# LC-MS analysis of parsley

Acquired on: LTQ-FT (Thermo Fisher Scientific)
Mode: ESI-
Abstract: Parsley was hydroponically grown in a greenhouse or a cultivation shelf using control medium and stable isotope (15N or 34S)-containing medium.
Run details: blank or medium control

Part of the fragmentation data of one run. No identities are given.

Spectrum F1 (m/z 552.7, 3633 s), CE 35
Product m/z  Intensity %
=========================
203.8        31
221.8        57
454.1        16
456.3        100
457.5        18
483.7        15
506.2        16
508.2        11
537.2        17
552.9        11

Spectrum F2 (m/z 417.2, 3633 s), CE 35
Product m/z  Intensity %
=========================
261.3        19
317.4        33
335.2        41
344.1        18
353.4        100
354.9        33
371.2        100
379.3        18
381.1        78
399.2        68

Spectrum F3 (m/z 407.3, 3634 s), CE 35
Product m/z  Intensity %
=========================
293.1        15
311.0        100
312.0        23
337.0        5
343.2        14
361.2        37
371.2        8
372.2        7
389.1        56
390.0        6

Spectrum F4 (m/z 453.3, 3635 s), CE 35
Product m/z  Intensity %
=========================
201.0        15
259.2        5
291.3        5
323.4        5
392.7        7
407.4        100
417.2        9
435.0        25
435.9        5
439.2        4

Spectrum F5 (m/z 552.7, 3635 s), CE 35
Product m/z  Intensity %
=========================
203.8        59
221.8        93
444.5        19
456.4        100
459.9        17
505.1        12
506.1        10
514.2        24
522.5        11
534.9        72

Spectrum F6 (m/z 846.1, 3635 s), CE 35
Product m/z  Intensity %
=========================
441.2        25
761.0        40
765.9        100
782.8        100
788.9        27
790.8        22
801.7        46
810.6        24
818.2        92
823.7        23

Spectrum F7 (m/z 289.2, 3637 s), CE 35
Product m/z  Intensity %
=========================
245.0        2
271.2        100

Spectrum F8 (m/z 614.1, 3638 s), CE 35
Product m/z  Intensity %
=========================
483.2        13
484.2        8
491.4        19
517.2        9
549.4        23
559.0        16
566.9        12
568.0        49
592.2        13
595.7        100

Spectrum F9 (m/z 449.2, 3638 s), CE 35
Product m/z  Intensity %
=========================
385.8        27
387.2        27
402.9        64
403.9        20
405.0        28
412.1        19
413.7        100
414.9        21
431.2        59
449.2        56

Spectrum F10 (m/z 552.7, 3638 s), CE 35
Product m/z  Intensity %
=========================
222.0        19
440.2        15
453.5        14
456.2        100
457.2        10
494.6        11
506.3        19
514.2        24
516.6        8
533.2        17

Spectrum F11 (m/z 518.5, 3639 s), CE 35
Product m/z  Intensity %
=========================
421.9        6
442.9        8
455.2        9
460.3        7
472.1        16
473.1        6
482.1        100
499.8        11
500.8        33
509.6        9

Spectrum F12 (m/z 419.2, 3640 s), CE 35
Product m/z  Intensity %
=========================
267.4        12
337.5        11
355.3        75
361.4        12
373.3        100
383.3        19
384.1        13
385.1        8
389.5        7
401.3        50

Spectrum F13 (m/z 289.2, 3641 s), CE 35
Product m/z  Intensity %
=========================
271.2        100
273.2        3

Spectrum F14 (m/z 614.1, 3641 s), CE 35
Product m/z  Intensity %
=========================
353.1        17
517.4        9
524.2        22
568.7        11
569.4        9
586.9        11
591.2        15
593.4        26
596.2        100
605.6        34

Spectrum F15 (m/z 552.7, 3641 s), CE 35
Product m/z  Intensity %
=========================
203.8        14
221.9        57
407.5        9
456.2        100
484.4        9
507.3        10
517.4        10
534.1        9
535.3        17
543.9        41

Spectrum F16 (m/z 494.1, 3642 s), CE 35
Product m/z  Intensity %
=========================
429.8        6
447.6        33
455.8        43
456.4        100
457.4        64
458.3        45
475.4        12
476.0        27
477.1        5
494.3        12

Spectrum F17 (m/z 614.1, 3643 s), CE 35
Product m/z  Intensity %
=========================
397.4        19
538.0        100
546.2        20
569.7        66
578.1        40
583.8        20
593.2        24
595.0        19
596.2        91
605.8        63

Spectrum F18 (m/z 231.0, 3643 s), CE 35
Product m/z  Intensity %
=========================
153.2        18
169.2        41
171.1        24
184.9        94
187.0        41
191.0        30
195.4        11
203.0        25
211.1        19
213.1        100

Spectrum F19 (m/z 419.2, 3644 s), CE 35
Product m/z  Intensity %
=========================
329.3        4
335.3        5
337.4        10
355.2        31
361.0        4
373.2        100
375.2        3
384.3        5
401.1        16
418.9        7

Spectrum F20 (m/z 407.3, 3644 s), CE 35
Product m/z  Intensity %
=========================
293.0        9
310.9        100
312.0        16
315.5        3
343.4        24
361.3        71
363.0        4
365.5        4
372.2        9
389.2        73

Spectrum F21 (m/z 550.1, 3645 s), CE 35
Product m/z  Intensity %
=========================
202.1        8
219.9        34
454.2        100
482.4        9
496.1        5
503.8        45
513.5        7
514.2        31
532.0        14
532.7        21

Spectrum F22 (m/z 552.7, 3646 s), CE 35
Product m/z  Intensity %
=========================
219.7        12
221.8        80
454.3        12
456.2        100
457.2        25
505.8        21
515.2        13
516.6        24
534.3        11
553.1        13

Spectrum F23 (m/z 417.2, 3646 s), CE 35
Product m/z  Intensity %
=========================
143.0        7
309.0        7
335.7        8
353.3        78
371.1        100
373.8        9
380.3        6
381.1        5
399.3        63
401.5        7

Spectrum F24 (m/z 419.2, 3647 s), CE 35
Product m/z  Intensity %
=========================
344.8        5
347.3        5
350.9        5
355.2        69
373.3        100
375.3        22
381.2        10
384.2        11
401.1        18
402.1        6

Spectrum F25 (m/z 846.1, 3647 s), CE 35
Product m/z  Intensity %
=========================
515.2        41
731.7        53
777.4        30
788.2        65
800.0        100
802.5        54
808.8        57
827.4        18
828.4        21
845.8        17

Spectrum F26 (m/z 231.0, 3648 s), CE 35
Product m/z  Intensity %
=========================
150.7        27
171.0        57
180.9        23
185.0        86
186.9        78
191.1        48
195.1        26
212.2        44
213.1        100
215.1        14

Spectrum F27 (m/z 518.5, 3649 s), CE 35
Product m/z  Intensity %
=========================
431.9        21
446.3        11
455.3        24
456.3        22
461.3        11
472.2        19
482.0        100
486.8        19
499.8        17
501.1        16

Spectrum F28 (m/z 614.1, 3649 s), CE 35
Product m/z  Intensity %
=========================
485.1        31
499.7        27
517.9        36
549.9        48
555.7        100
573.4        25
594.2        37
595.5        35
596.9        22
609.5        22

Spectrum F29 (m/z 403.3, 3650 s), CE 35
Product m/z  Intensity %
=========================
201.3        10
261.2        13
283.3        9
339.3        100
357.2        99
366.2        9
367.1        42
385.2        63
386.1        9
394.9        9

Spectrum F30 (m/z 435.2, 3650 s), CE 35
Product m/z  Intensity %
=========================
247.4        18
338.0        20
353.4        21
389.0        38
389.6        46
399.5        27
403.2        17
411.9        26
417.3        100
425.9        18
